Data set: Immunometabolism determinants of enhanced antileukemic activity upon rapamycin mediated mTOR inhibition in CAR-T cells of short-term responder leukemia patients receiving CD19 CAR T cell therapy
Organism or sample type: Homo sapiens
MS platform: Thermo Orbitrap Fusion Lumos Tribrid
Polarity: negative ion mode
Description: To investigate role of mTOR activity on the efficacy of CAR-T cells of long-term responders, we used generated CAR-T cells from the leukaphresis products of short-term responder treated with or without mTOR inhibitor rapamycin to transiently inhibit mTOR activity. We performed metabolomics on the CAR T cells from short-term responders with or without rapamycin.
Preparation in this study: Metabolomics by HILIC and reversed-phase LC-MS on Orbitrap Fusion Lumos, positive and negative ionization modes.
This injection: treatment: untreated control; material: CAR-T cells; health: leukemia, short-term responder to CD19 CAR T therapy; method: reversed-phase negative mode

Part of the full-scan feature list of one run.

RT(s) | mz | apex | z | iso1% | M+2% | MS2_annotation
116 | 575.8633 | 8.5e5 | 1 | 11 | - |
116 | 353.8405 | 7.9e5 | 1 | 6 | 15 |
118 | 112.9810 | 8.8e5 | - | - | - |
118 | 309.9012 | 7.5e5 | 1 | 13 | 3 |
120 | 128.0353 | 7.1e6 | 1 | 6 | 1 | C5H6NO3-
125 | 606.0748 | 1.4e6 | 1 | 20 | - |
125 | 565.0477 | 1.2e6 | 1 | 18 | 5 | Uridine diphosphate glucose, C15H24N2O17P2 [M-H]-
126 | 235.9261 | 5.7e6 | 1 | 4 | - |
126 | 611.1448 | 2.2e6 | 1 | 24 | 11 |
126 | 117.9286 | 8.2e5 | - | - | - |
126 | 207.9311 | 1.7e6 | 1 | 3 | 8 |
126 | 198.9363 | 1.3e6 | 1 | 2 | 8 |
126 | 145.9308 | 1.1e6 | 1 | 3 | - |
126 | 225.8974 | 1.1e6 | - | - | - |
126 | 215.8685 | 7.5e5 | - | - | - |
127 | 190.9286 | 8.8e5 | 1 | 3 | 28 |
127 | 352.8537 | 7.4e5 | 1 | 9 | - |
131 | 265.9668 | 2.9e6 | 1 | 7 | - |
133 | 121.0443 | 5.3e7 | 1 | 5 | 1 |
133 | 296.0077 | 5.9e6 | - | - | - |
133 | 265.0781 | 4.4e6 | 1 | 9 | 2 |
133 | 220.9695 | 1.9e6 | 1 | 6 | - |
133 | 245.9093 | 1.2e6 | 1 | 3 | 63 |
133 | 297.0147 | 1.0e6 | 1 | 6 | 46 |
133 | 440.0417 | 8.9e5 | 1 | 15 | 3 |
133 | 239.9437 | 6.9e5 | 1 | 10 | 32 |
133 | 281.8860 | 1.9e6 | 1 | 5 | 93 |
134 | 120.0386 | 9.5e5 | - | - | - |
141 | 207.9311 | 1.6e6 | 1 | 3 | - |
141 | 145.9309 | 1.1e6 | 1 | 3 | - |
141 | 352.8537 | 6.9e5 | - | - | - |
141 | 225.8974 | 1.0e6 | - | - | - |
141 | 215.8685 | 8.4e5 | - | - | - |
146 | 235.9261 | 5.6e6 | - | - | - |
151 | 205.8398 | 7.0e5 | 1 | 2 | - |
164 | 190.9285 | 9.2e5 | - | - | - |
187 | 267.0734 | 5.4e6 | 1 | 11 | 1 |
240 | 116.9286 | 2.4e6 | - | - | - |
240 | 145.9309 | 7.3e5 | - | - | - |
268 | 116.9286 | 2.1e6 | - | - | - |
314 | 476.0798 | 8.4e5 | 1 | 22 | 4 |
315 | 431.0813 | 1.3e6 | 1 | 18 | 21 |
315 | 319.0133 | 1.2e6 | 1 | 13 | 6 |
315 | 439.0902 | 6.8e5 | 1 | 25 | 6 |
316 | 165.0751 | 4.7e6 | 1 | 9 | - |
316 | 112.9857 | 1.8e6 | - | - | - | C2F3O2-
316 | 716.2334 | 1.8e6 | 1 | 38 | 9 |
316 | 233.0625 | 1.6e6 | 1 | 9 | - |
316 | 596.1569 | 1.3e6 | 1 | 29 | 6 |
316 | 550.1512 | 1.2e6 | 1 | 41 | 9 |
316 | 430.0746 | 1.4e6 | - | - | - |
319 | 311.0053 | 7.9e5 | 1 | 12 | - |
327 | 112.9857 | 1.7e6 | - | - | - |
343 | 116.9286 | 1.6e6 | - | - | - |
359 | 116.9286 | 1.5e6 | - | - | - |
364 | 116.9286 | 1.5e6 | - | - | - |
376 | 112.9857 | 1.8e6 | - | - | - | C2F3O2-
380 | 112.9857 | 1.8e6 | - | - | - | C2F3O2-
383 | 116.9286 | 1.5e6 | - | - | - |
383 | 190.9285 | 8.4e5 | - | - | - |
393 | 116.9286 | 1.4e6 | - | - | - |
420 | 116.9286 | 1.3e6 | - | - | - |
441 | 116.9286 | 1.2e6 | - | - | - |
441 | 112.9857 | 1.8e6 | - | - | - |
450 | 116.9286 | 1.2e6 | - | - | - |
460 | 112.9857 | 1.8e6 | - | - | - | C2F3O2-
461 | 116.9286 | 1.2e6 | - | - | - |
467 | 116.9286 | 1.1e6 | - | - | - |
469 | 112.9857 | 1.7e6 | - | - | - |
469 | 116.9286 | 1.1e6 | - | - | - |
481 | 116.9286 | 1.1e6 | - | - | - |
492 | 198.9364 | 2.4e6 | - | - | - |
492 | 112.9857 | 1.8e6 | - | - | - | C2F3O2-
502 | 116.9286 | 1.1e6 | - | - | - |
506 | 116.9286 | 1.0e6 | - | - | - |
517 | 116.9286 | 1.0e6 | - | - | - |
526 | 112.9857 | 1.9e6 | - | - | - | C2F3O2-
533 | 116.9286 | 1.0e6 | - | - | - |
537 | 112.9857 | 2.0e6 | - | - | - | C2F3O2-
538 | 174.9561 | 9.1e5 | - | - | - |
546 | 259.0033 | 9.0e5 | - | - | - |
546 | 150.0683 | 6.5e6 | - | - | - |
547 | 151.0705 | 1.5e8 | 1 | 0 | 1 |
547 | 173.0527 | 7.5e6 | - | - | - |
547 | 106.0776 | 5.3e6 | - | - | - |
547 | 356.0605 | 4.2e6 | - | - | - |
547 | 325.1308 | 3.6e6 | - | - | - |
547 | 347.1128 | 2.9e6 | - | - | - |
547 | 365.0759 | 1.7e6 | 1 | 8 | 6 |
547 | 357.0681 | 1.2e6 | - | - | - |
547 | 116.9286 | 1.1e6 | - | - | - |
547 | 530.1202 | 1.1e6 | 1 | 6 | 3 |
547 | 219.0581 | 1.1e6 | - | - | - |
547 | 341.0958 | 9.4e5 | - | - | - |
547 | 387.0581 | 7.7e5 | 1 | 6 | 7 |
548 | 369.0946 | 9.9e5 | - | - | - |
548 | 275.9356 | 8.4e5 | - | - | - |
548 | 250.9956 | 8.0e5 | 1 | 5 | 14 |
548 | 311.9126 | 8.0e5 | - | - | - |
548 | 313.9095 | 7.8e5 | - | - | - |
549 | 295.9932 | 1.2e6 | 1 | 4 | - |
554 | 198.9364 | 1.9e6 | - | - | - |
557 | 112.9856 | 1.9e6 | - | - | - | C2F3O2-
557 | 116.9286 | 1.0e6 | - | - | - |
559 | 112.9856 | 2.0e6 | - | - | - | C2F3O2-
570 | 112.9856 | 2.0e6 | - | - | - | C2F3O2-
571 | 116.9286 | 1.2e6 | - | - | - |
574 | 112.9856 | 2.0e6 | - | - | - | C2F3O2-
574 | 116.9285 | 1.1e6 | - | - | - |
576 | 112.9856 | 2.1e6 | - | - | - | C2F3O2-
577 | 116.9285 | 1.2e6 | - | - | - |
596 | 116.9285 | 1.4e6 | - | - | - |
597 | 112.9856 | 2.1e6 | - | - | - | C2F3O2-
598 | 190.9285 | 7.5e5 | - | - | - |
607 | 116.9285 | 1.6e6 | - | - | - |
621 | 116.9285 | 1.9e6 | - | - | - |
625 | 207.9311 | 8.0e5 | - | - | - |
636 | 235.9261 | 3.5e6 | - | - | - |
640 | 173.0819 | 1.8e6 | 1 | 10 | - | C8H13O4-
647 | 116.9285 | 2.2e6 | - | - | - |
657 | 127.0765 | 8.7e5 | 1 | 8 | - |
657 | 171.0663 | 3.8e6 | 1 | 9 | - | C8H11O4-
658 | 116.9285 | 2.2e6 | - | - | - |
670 | 187.0976 | 4.5e6 | 1 | 10 | - | C9H15O4-
678 | 116.9285 | 2.3e6 | - | - | - |
680 | 227.0925 | 1.0e6 | 1 | 12 | - | C11H15O5-
685 | 214.1448 | 7.2e5 | 1 | 12 | - | C11H20NO3-
685 | 174.9561 | 1.0e6 | - | - | - |
686 | 226.9949 | 7.0e5 | - | - | - | C5H2F7O2-
688 | 353.0488 | 9.8e5 | 1 | 25 | 6 |
690 | 116.9285 | 2.8e6 | - | - | - |
692 | 228.9939 | 9.6e5 | - | - | - | C4H3F6O4-
693 | 112.9856 | 3.4e6 | - | - | - | C2F3O2-
697 | 112.9856 | 3.1e6 | - | - | - | C2F3O2-
697 | 116.9285 | 2.7e6 | - | - | - |
698 | 201.1132 | 3.7e6 | 1 | 10 | - | C10H17O4-
702 | 116.9285 | 2.9e6 | - | - | - |
706 | 116.9285 | 3.0e6 | - | - | - |
706 | 241.0105 | 8.8e5 | 1 | 7 | - | C6H4F7O2-
708 | 299.1864 | 8.8e5 | 1 | 17 | - | C16H27O5-
709 | 228.1605 | 3.4e6 | 1 | 12 | - |
709 | 116.9285 | 3.0e6 | - | - | - |
714 | 116.9286 | 3.1e6 | - | - | - |
717 | 259.0010 | 1.4e6 | - | - | - |
719 | 116.9285 | 3.5e6 | - | - | - |
719 | 228.9909 | 1.2e6 | - | - | - | C4H3F6O4-
720 | 112.9856 | 3.2e6 | - | - | - | C2F3O2-
722 | 112.9856 | 3.3e6 | - | - | - | C2F3O2-
722 | 180.9895 | 7.5e5 | - | - | - |
723 | 215.1287 | 3.4e6 | 1 | 13 | - | C11H19O4-
725 | 247.0008 | 1.5e6 | 1 | 6 | - |
726 | 116.9285 | 3.6e6 | - | - | - |
732 | 116.9285 | 4.0e6 | - | - | - |
733 | 242.1762 | 8.1e6 | 1 | 15 | 1 | C13H24NO3-
734 | 112.9856 | 3.5e6 | - | - | - | C2F3O2-
737 | 261.0572 | 8.9e5 | 1 | 12 | - |
738 | 116.9285 | 4.2e6 | - | - | - |
740 | 279.0071 | 1.9e6 | 1 | 7 | - |
741 | 112.9856 | 3.6e6 | - | - | - | C2F3O2-
741 | 274.9953 | 7.5e5 | - | - | - |
745 | 223.0000 | 1.1e6 | - | - | - | C6H2F7O-
745 | 246.9812 | 1.6e6 | - | - | - |
746 | 116.9285 | 4.5e6 | - | - | - |
746 | 229.1445 | 2.1e6 | 1 | 13 | - |
747 | 303.2178 | 7.6e5 | 1 | 17 | - |
749 | 281.1756 | 1.1e6 | 1 | 20 | - |
749 | 325.1657 | 8.1e5 | 1 | 18 | - |
749 | 218.9884 | 1.1e6 | - | - | - |
749 | 192.9894 | 1.1e6 | - | - | - |
750 | 264.9914 | 3.4e6 | 1 | 6 | - |
750 | 238.9948 | 1.1e6 | - | - | - |
751 | 220.9843 | 7.8e5 | - | - | - |
751 | 260.9972 | 7.6e5 | - | - | - |
753 | 296.9979 | 2.3e6 | 1 | 7 | - |
753 | 268.9853 | 7.1e5 | - | - | - |
754 | 116.9285 | 5.1e6 | - | - | - |
755 | 273.0166 | 1.1e6 | - | - | - |
756 | 202.9937 | 7.0e5 | - | - | - |
758 | 116.9285 | 5.2e6 | - | - | - |
758 | 321.0175 | 6.9e5 | - | - | - |
759 | 305.0230 | 1.1e6 | - | - | - |
759 | 303.0073 | 8.5e5 | - | - | - |
759 | 324.9924 | 8.3e5 | - | - | - |
759 | 186.9988 | 7.9e5 | - | - | - |
760 | 278.9877 | 1.3e6 | - | - | - |
762 | 207.1026 | 9.7e5 | - | - | - |
762 | 229.0093 | 8.3e5 | - | - | - |
763 | 297.0472 | 9.1e5 | 1 | 18 | - |
764 | 276.9914 | 1.1e6 | - | - | - |
764 | 319.0019 | 1.0e6 | - | - | - |
764 | 214.9937 | 9.3e5 | - | - | - |
764 | 262.9946 | 7.0e5 | - | - | - |
766 | 265.1477 | 3.4e6 | 1 | 13 | 5 | C12H26O4S [M-H]-
767 | 240.9906 | 2.3e6 | - | - | - |
767 | 193.0870 | 1.6e6 | 1 | 11 | - |
767 | 283.0009 | 1.1e6 | - | - | - |
768 | 116.9285 | 6.0e6 | - | - | - |
768 | 243.1601 | 2.5e6 | 1 | 13 | - | C13H23O4-
768 | 267.0062 | 6.9e5 | - | - | - |
768 | 291.0074 | 2.0e6 | 1 | 8 | - |
